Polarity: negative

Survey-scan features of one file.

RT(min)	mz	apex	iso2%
11.30	118.992	5.1e0	-
11.31	162.836	4.6e1	-
11.32	168.836	3.6e1	-
11.32	125.869	2.4e1	-
11.33	102.948	1.4e1	-
11.34	117.925	2.0e1	-
11.35	183.008	1.1e1	-
11.36	160.844	4.2e1	-
11.36	137.009	3.5e1	-
11.36	159.868	1.6e1	-
11.38	127.868	2.6e1	-
11.38	179.844	1.1e1	-
11.39	114.919	3.0e0	-
11.40	100.929	2.3e1	-
11.40	161.865	1.4e1	-
11.42	146.941	8.1e0	-
11.43	157.854	6.0e0	-
11.44	129.870	7.1e0	-
11.44	318.718	7.1e0	-
11.44	146.929	6.9e0	-
11.45	206.821	8.1e0	-
11.45	103.925	5.1e0	-
11.45	279.163	5.1e0	-
11.45	339.187	4.1e0	-
11.47	162.977	9.1e0	-
11.47	187.848	5.1e0	-
11.48	199.801	3.3e1	-
11.48	406.280	8.1e0	-
11.48	221.839	5.1e0	-
11.49	164.838	1.8e1	-
11.50	126.881	5.1e0	-
11.51	140.868	6.1e0	-
11.52	173.829	4.1e0	-
11.54	138.870	1.0e1	-
11.54	103.921	1.0e1	-
11.55	100.932	1.9e1	-
11.56	114.933	9.2e0	-
11.56	486.269	8.1e0	-
11.57	117.928	2.3e1	-
11.57	405.264	2.0e1	-
11.58	168.836	4.4e1	-
11.58	102.941	1.2e1	-
11.58	118.990	6.1e0	-
11.60	312.729	4.1e0	-
11.60	698.478	4.1e0	-
11.60	218.872	3.0e0	-
11.61	103.915	6.1e0	-
11.62	297.148	1.6e1	-
11.62	182.861	9.1e0	-
11.63	101.927	8.1e0	-
11.63	177.844	6.4e0	-
11.63	135.900	5.1e0	-
11.64	137.010	2.7e1	-
11.64	159.868	9.1e0	-
11.64	134.986	6.1e0	-
11.64	129.870	1.0e1	-
11.65	164.834	1.8e1	-
11.65	159.860	6.1e0	-
11.65	158.841	6.1e0	-
11.66	176.827	1.1e1	-
11.66	138.868	6.1e0	-
11.66	151.872	6.1e0	-
11.66	125.933	4.5e0	-
11.67	320.724	5.1e0	-
11.68	316.730	1.0e1	-
11.69	125.876	3.0e1	-
11.71	100.934	1.8e1	-
11.71	201.805	9.1e0	-
11.72	172.828	4.5e1	-
11.72	405.257	1.4e1	-
11.72	161.850	7.8e0	-
11.72	146.937	7.1e0	-
11.72	129.871	4.1e0	-
11.73	160.842	5.2e1	-
11.73	162.984	1.0e1	-
11.73	112.979	1.0e1	-
11.75	153.870	9.0e0	-
11.75	157.868	7.1e0	-
11.75	339.211	6.1e0	-
11.75	126.882	5.1e0	-
11.75	101.924	5.1e0	-
11.75	134.977	5.1e0	-
11.75	485.284	1.9e1	-
11.75	746.013	5.1e0	-
11.76	179.838	1.1e1	-
11.78	112.986	8.1e0	-
11.80	125.873	3.4e1	-
11.80	137.009	3.0e1	-
11.80	118.990	7.1e0	-
11.80	123.906	6.1e0	-
11.81	174.829	2.8e1	-
11.81	102.948	1.7e1	-
11.82	295.726	5.1e0	-
11.83	134.887	3.5e1	-
11.83	183.014	1.7e1	-
11.84	199.808	4.0e1	-
11.84	117.925	2.1e1	-
11.84	163.849	1.1e1	-
11.85	129.868	8.1e0	-
11.85	145.931	5.4e0	-
11.86	201.800	9.1e0	-
11.86	195.809	4.7e1	-
11.86	137.008	3.5e1	-
11.86	141.870	1.1e1	-
11.86	162.983	9.1e0	-
11.86	151.886	4.1e0	-
11.87	183.021	1.2e1	-
11.87	190.831	4.0e0	-
11.88	168.837	4.6e1	-
11.88	100.929	2.3e1	-
11.89	118.900	4.1e0	-
11.90	127.869	2.5e1	-
11.90	177.841	7.1e0	-
11.91	157.857	8.1e0	-
11.91	199.853	8.1e0	-
11.91	135.900	8.1e0	-
11.91	102.942	1.8e1	-
11.91	101.940	7.2e0	-
11.92	141.865	1.3e1	-
11.93	199.805	3.6e1	-
11.94	134.895	2.6e1	-
11.94	117.929	1.8e1	-
11.94	114.931	9.1e0	-
11.95	138.872	1.7e1	-
11.96	183.015	1.5e1	-
11.97	172.829	4.8e1	-
11.97	405.277	1.5e1	-
11.97	159.863	9.3e0	-
11.97	153.874	5.1e0	-
11.97	118.992	4.8e0	-
11.99	141.869	1.3e1	-
11.99	311.167	5.1e0	-
12.00	316.725	1.1e1	-
12.00	128.876	5.1e0	-
12.01	405.259	1.9e1	-
12.02	125.872	2.9e1	-
12.03	164.837	1.9e1	-
12.03	199.854	1.1e1	-
12.03	182.852	6.1e0	-
12.04	137.006	4.1e1	-
12.04	485.276	2.2e1	-
12.04	117.927	2.1e1	-
12.05	140.868	6.1e0	-
12.06	138.876	1.2e1	-
12.06	118.990	8.1e0	-
12.07	316.729	1.2e1	-
12.08	103.921	8.1e0	-
12.08	146.939	7.1e0	-
12.08	100.931	1.8e1	-
12.08	405.270	1.8e1	-
12.08	136.894	1.3e1	-
12.09	183.013	1.3e1	-
12.11	178.864	1.3e1	-
12.12	141.865	1.6e1	-
12.12	210.823	5.1e0	-
12.12	123.900	4.5e0	-
12.13	127.871	2.2e1	-
12.13	138.873	9.1e0	-
12.15	117.924	2.0e1	-
12.15	485.269	1.8e1	-
12.16	162.839	4.7e1	-
12.17	138.864	9.6e0	-
12.18	206.977	1.2e1	-
12.19	137.008	3.2e1	-
12.19	117.930	1.7e1	-
12.19	328.737	6.1e0	-
12.19	309.165	4.1e0	-
12.20	100.933	2.4e1	-
12.20	405.265	1.7e1	-
12.20	103.916	1.1e1	-
12.21	208.826	1.0e1	-
12.21	263.168	7.1e0	-
12.22	265.154	1.1e1	-
12.22	637.149	3.0e0	-
12.23	171.842	3.0e0	-
12.24	177.858	4.1e0	-
12.24	134.894	3.5e1	-
12.25	182.858	9.1e0	-
12.25	101.939	7.1e0	-
12.26	143.864	8.1e0	-
12.27	299.728	6.1e0	-
12.28	199.805	3.4e1	-
12.29	201.812	1.0e1	-
12.29	486.282	1.0e1	-
12.29	124.894	5.1e0	-
12.30	102.950	1.1e1	-
12.30	119.914	3.0e0	-
12.31	174.830	3.4e1	-
12.31	136.873	1.5e1	-
12.31	157.864	6.1e0	-
12.32	127.871	2.1e1	-
12.32	188.901	4.1e0	-
12.33	143.989	5.9e0	-
12.34	162.984	1.2e1	-
12.34	320.723	4.1e0	-
12.35	118.998	5.4e0	-
12.35	155.859	5.1e0	-
12.36	134.888	3.3e1	-
12.36	311.168	2.6e1	-
12.36	183.011	1.4e1	-
